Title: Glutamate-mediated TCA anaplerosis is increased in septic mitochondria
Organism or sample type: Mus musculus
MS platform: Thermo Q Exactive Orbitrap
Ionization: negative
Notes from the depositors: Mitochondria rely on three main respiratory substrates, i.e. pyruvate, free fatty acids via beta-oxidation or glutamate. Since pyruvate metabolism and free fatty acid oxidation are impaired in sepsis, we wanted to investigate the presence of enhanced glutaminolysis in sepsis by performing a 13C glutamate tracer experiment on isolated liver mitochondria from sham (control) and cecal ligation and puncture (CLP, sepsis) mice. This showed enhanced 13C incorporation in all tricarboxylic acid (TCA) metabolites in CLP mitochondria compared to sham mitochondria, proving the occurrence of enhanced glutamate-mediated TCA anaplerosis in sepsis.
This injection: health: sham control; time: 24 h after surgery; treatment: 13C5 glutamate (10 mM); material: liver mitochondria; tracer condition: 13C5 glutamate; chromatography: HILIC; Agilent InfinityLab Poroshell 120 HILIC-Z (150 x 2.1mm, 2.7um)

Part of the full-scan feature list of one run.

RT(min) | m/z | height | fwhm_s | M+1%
12.72 | 151.063 | 4.7e5 | 3 | -
12.72 | 227.104 | 2.2e5 | 9 | -
12.73 | 280.160 | 5.8e5 | 34 | 16
12.73 | 245.115 | 4.9e5 | 9 | 12
12.74 | 267.097 | 3.2e5 | 9 | -
12.75 | 259.131 | 6.8e5 | 11 | 14
12.76 | 415.221 | 2.0e5 | 10 | -
12.77 | 114.093 | 6.6e5 | 73 | -
12.77 | 119.035 | 4.0e5 | 9 | -
12.78 | 286.240 | 2.0e5 | 38 | -
12.80 | 119.035 | 3.0e5 | 3 | -
12.84 | 151.063 | 4.3e5 | 5 | -
12.85 | 116.929 | 1.3e6 | 37 | -
12.86 | 263.013 | 3.0e5 | 201 | -
12.88 | 119.035 | 3.1e5 | 4 | -
12.90 | 87.044 | 1.9e5 | 2 | -
12.92 | 151.063 | 3.7e5 | 4 | -
12.94 | 138.056 | 1.4e6 | 11 | 8
12.94 | 203.050 | 3.1e5 | 8 | -
12.97 | 151.063 | 3.9e5 | 2 | -
12.98 | 173.082 | 4.6e5 | 12 | -
12.99 | 119.035 | 3.1e5 | 7 | -
13.06 | 330.204 | 2.8e5 | 19 | -
13.07 | 151.063 | 4.1e5 | 12 | -
13.13 | 349.100 | 4.5e5 | 11 | 14
13.13 | 326.209 | 2.2e5 | 11 | 22
13.14 | 245.115 | 3.3e6 | 9 | 11
13.14 | 227.104 | 2.8e6 | 9 | 11
13.14 | 267.097 | 2.4e6 | 10 | 11
13.14 | 110.976 | 1.1e6 | 84 | -
13.14 | 130.088 | 1.1e6 | 10 | 8
13.14 | 158.119 | 7.8e5 | 210 | -
13.14 | 363.116 | 7.7e5 | 11 | 17
13.14 | 154.088 | 7.3e5 | 111 | -
13.14 | 119.035 | 3.6e5 | 8 | -
13.15 | 281.113 | 4.4e6 | 11 | 12
13.15 | 241.120 | 7.2e5 | 10 | 13
13.15 | 183.114 | 2.2e5 | 11 | -
13.19 | 119.035 | 3.3e5 | 9 | -
13.24 | 261.125 | 3.5e5 | 47 | -
13.29 | 113.022 | 7.0e5 | 119 | -
13.31 | 251.052 | 2.3e5 | 40 | -
13.32 | 156.013 | 5.0e5 | 138 | 8
13.32 | 246.982 | 3.2e5 | 139 | -
13.32 | 99.007 | 2.9e5 | 135 | -
13.36 | 169.049 | 1.8e6 | 42 | 6
13.36 | 228.198 | 8.3e5 | 45 | -
13.36 | 94.981 | 3.1e5 | 137 | -
13.37 | 119.035 | 3.8e5 | 12 | -
13.39 | 89.050 | 1.9e5 | 49 | -
13.40 | 181.010 | 4.9e5 | 162 | -
13.40 | 151.063 | 4.0e5 | 12 | -
13.42 | 277.087 | 1.9e5 | 11 | -
13.43 | 273.146 | 1.0e6 | 9 | -
13.44 | 151.063 | 4.1e5 | 5 | -
13.44 | 108.996 | 2.2e5 | 104 | -
13.44 | 329.087 | 2.0e5 | 8 | -
13.47 | 117.020 | 2.4e6 | 6 | 10
13.47 | 307.105 | 1.1e6 | 8 | -
13.48 | 121.033 | 3.3e6 | 11 | -
13.48 | 96.960 | 1.4e6 | 40 | -
13.48 | 284.119 | 3.8e5 | 9 | -
13.48 | 76.040 | 2.6e5 | 9 | -
13.48 | 120.030 | 2.0e5 | 10 | -
13.49 | 270.104 | 5.8e5 | 8 | -
13.50 | 445.083 | 4.8e5 | 7 | 15
13.51 | 687.247 | 3.9e5 | 6 | 16
13.51 | 709.229 | 2.1e5 | 5 | -
13.51 | 423.101 | 3.6e6 | 11 | 15
13.51 | 825.222 | 4.4e5 | 11 | 35
13.52 | 167.070 | 5.7e5 | 2 | -
13.52 | 401.108 | 2.8e5 | 3 | -
13.53 | 117.020 | 2.1e6 | 21 | -
13.53 | 134.047 | 7.2e5 | 14 | -
13.53 | 151.063 | 3.2e5 | 8 | -
13.54 | 75.009 | 1.3e6 | 257 | -
13.54 | 89.025 | 1.2e6 | 6 | -
13.54 | 115.921 | 5.5e5 | 6 | -
13.54 | 119.035 | 3.1e5 | 3 | -
13.54 | 402.116 | 2.6e5 | 23 | -
13.54 | 380.126 | 2.4e5 | 3 | -
13.57 | 101.025 | 9.2e5 | 3 | -
13.57 | 357.128 | 2.8e5 | 9 | -
13.58 | 417.093 | 7.4e5 | 23 | 17
13.59 | 88.049 | 1.2e6 | 3 | -
13.59 | 112.986 | 1.1e6 | 11 | -
13.60 | 804.244 | 3.8e5 | 21 | 25
13.60 | 401.108 | 3.2e5 | 11 | 20
13.63 | 101.025 | 9.2e5 | 3 | -
13.63 | 114.056 | 3.3e5 | 7 | -
13.64 | 214.182 | 2.4e6 | 2 | -
13.64 | 261.073 | 2.4e6 | 17 | 12
13.64 | 379.124 | 2.2e6 | 10 | -
13.64 | 803.240 | 1.1e6 | 21 | -
13.64 | 379.115 | 4.3e5 | 14 | -
13.65 | 307.131 | 2.4e5 | 14 | -
13.67 | 89.025 | 9.9e5 | 5 | -
13.67 | 202.109 | 2.4e5 | 13 | -
13.67 | 202.072 | 2.2e5 | 10 | -
13.68 | 379.127 | 2.8e6 | 7 | 15
13.68 | 379.119 | 9.3e5 | 11 | 14
13.68 | 491.120 | 1.9e5 | 9 | -
13.69 | 379.124 | 3.0e6 | 9 | 14
13.69 | 335.147 | 2.4e6 | 13 | -
13.69 | 781.259 | 2.3e6 | 15 | 32
13.69 | 379.147 | 2.3e6 | 6 | -
13.69 | 379.153 | 1.2e6 | 11 | 15
13.69 | 759.277 | 1.2e6 | 7 | -
13.69 | 94.030 | 9.3e5 | 7 | -
13.69 | 379.160 | 4.9e5 | 11 | -
13.69 | 114.056 | 3.3e5 | 5 | -
13.70 | 88.049 | 1.2e6 | 26 | -
13.70 | 122.025 | 1.0e6 | 13 | -
13.70 | 247.058 | 2.9e5 | 14 | -
13.71 | 275.126 | 1.2e6 | 10 | 13
13.71 | 321.131 | 1.0e6 | 19 | -
13.71 | 477.105 | 6.8e5 | 10 | 18
13.71 | 289.141 | 5.6e5 | 9 | -
13.71 | 245.151 | 5.0e5 | 10 | -
13.71 | 246.099 | 3.1e5 | 9 | -
13.71 | 229.047 | 2.2e5 | 13 | -
13.71 | 145.075 | 2.1e5 | 10 | -
13.72 | 94.786 | 9.9e5 | 10 | -
13.72 | 291.157 | 8.2e5 | 15 | 17
13.72 | 231.136 | 7.5e5 | 15 | 13
13.72 | 380.153 | 5.3e5 | 10 | -
13.72 | 336.150 | 4.4e5 | 9 | 13
13.72 | 760.281 | 4.2e5 | 7 | 27
13.72 | 376.995 | 3.8e5 | 9 | -
13.72 | 380.150 | 3.7e5 | 10 | -
13.72 | 94.911 | 1.9e5 | 9 | -
13.73 | 361.126 | 6.6e5 | 11 | -
13.73 | 277.141 | 2.1e5 | 9 | -
13.73 | 783.264 | 2.0e5 | 14 | -
13.74 | 381.296 | 3.6e5 | 7 | -
13.74 | 379.164 | 3.1e5 | 13 | -
13.74 | 99.009 | 2.3e5 | 3 | -
13.75 | 228.197 | 7.8e5 | 9 | -
13.75 | 313.139 | 3.1e5 | 21 | -
13.76 | 275.089 | 2.2e6 | 13 | -
13.76 | 89.025 | 1.2e6 | 5 | -
13.76 | 110.976 | 7.7e5 | 6 | -
13.76 | 134.047 | 6.6e5 | 3 | -
13.77 | 122.025 | 9.6e5 | 2 | -
13.77 | 401.108 | 2.9e5 | 11 | 20
13.77 | 280.106 | 2.2e5 | 11 | -
13.78 | 243.063 | 1.0e6 | 10 | 13
13.78 | 113.036 | 2.2e5 | 12 | -
13.79 | 357.128 | 2.6e5 | 13 | -
13.79 | 119.035 | 2.5e5 | 7 | -
13.79 | 401.133 | 2.1e5 | 11 | -
13.79 | 401.130 | 2.0e5 | 20 | -
13.80 | 276.093 | 2.3e5 | 13 | -
13.81 | 825.222 | 4.7e5 | 9 | 32
13.81 | 499.087 | 4.3e5 | 20 | 18
13.81 | 283.055 | 2.3e5 | 9 | -
13.82 | 418.087 | 4.2e5 | 3 | -
13.83 | 112.986 | 1.6e6 | 19 | -
13.83 | 117.056 | 6.9e5 | 57 | -
13.83 | 87.009 | 5.6e5 | 274 | -
13.84 | 423.101 | 4.1e6 | 19 | 15
13.84 | 151.063 | 2.4e5 | 3 | -
13.87 | 151.063 | 3.2e5 | 2 | -
13.88 | 214.182 | 2.9e6 | 12 | -
13.89 | 445.083 | 5.4e5 | 20 | 18
13.90 | 135.012 | 4.5e5 | 8 | -
13.91 | 214.182 | 3.0e6 | 6 | -
13.91 | 341.110 | 2.2e5 | 77 | -
13.93 | 158.119 | 7.9e5 | 152 | 11
13.93 | 119.035 | 3.2e5 | 3 | -
13.93 | 127.040 | 2.9e5 | 21 | -
13.93 | 164.889 | 2.6e5 | 26 | -
13.95 | 423.163 | 3.1e5 | 11 | 15
13.98 | 421.077 | 2.2e5 | 10 | -
13.98 | 841.186 | 2.1e5 | 9 | -
13.99 | 189.065 | 2.9e6 | 2 | 19
13.99 | 217.004 | 1.7e6 | 18 | -
13.99 | 439.066 | 1.2e6 | 12 | 15
13.99 | 134.048 | 8.7e5 | 256 | -
13.99 | 143.072 | 3.2e5 | 236 | -
13.99 | 162.889 | 2.1e5 | 19 | -
14.00 | 151.063 | 3.2e5 | 8 | -
14.00 | 119.035 | 3.2e5 | 9 | -
14.00 | 819.205 | 2.6e5 | 15 | 33
14.02 | 191.058 | 2.1e5 | 8 | -
14.03 | 94.030 | 1.2e6 | 472 | -
14.03 | 521.069 | 3.4e5 | 18 | -
14.03 | 142.051 | 2.1e5 | 18 | -
14.05 | 190.055 | 3.4e6 | 8 | -
14.05 | 96.960 | 3.2e6 | 19 | -
14.05 | 214.182 | 3.1e6 | 15 | -
14.05 | 228.197 | 1.2e6 | 38 | 15
14.05 | 189.566 | 3.6e5 | 3 | -
14.05 | 189.009 | 2.3e5 | 17 | -
14.06 | 145.087 | 1.9e6 | 28 | 8
14.06 | 129.020 | 3.0e5 | 38 | -
14.10 | 432.060 | 4.9e5 | 10 | 12
14.10 | 473.165 | 1.9e5 | 11 | -
14.11 | 437.188 | 2.0e5 | 15 | 20
14.12 | 133.015 | 4.1e6 | 4 | -
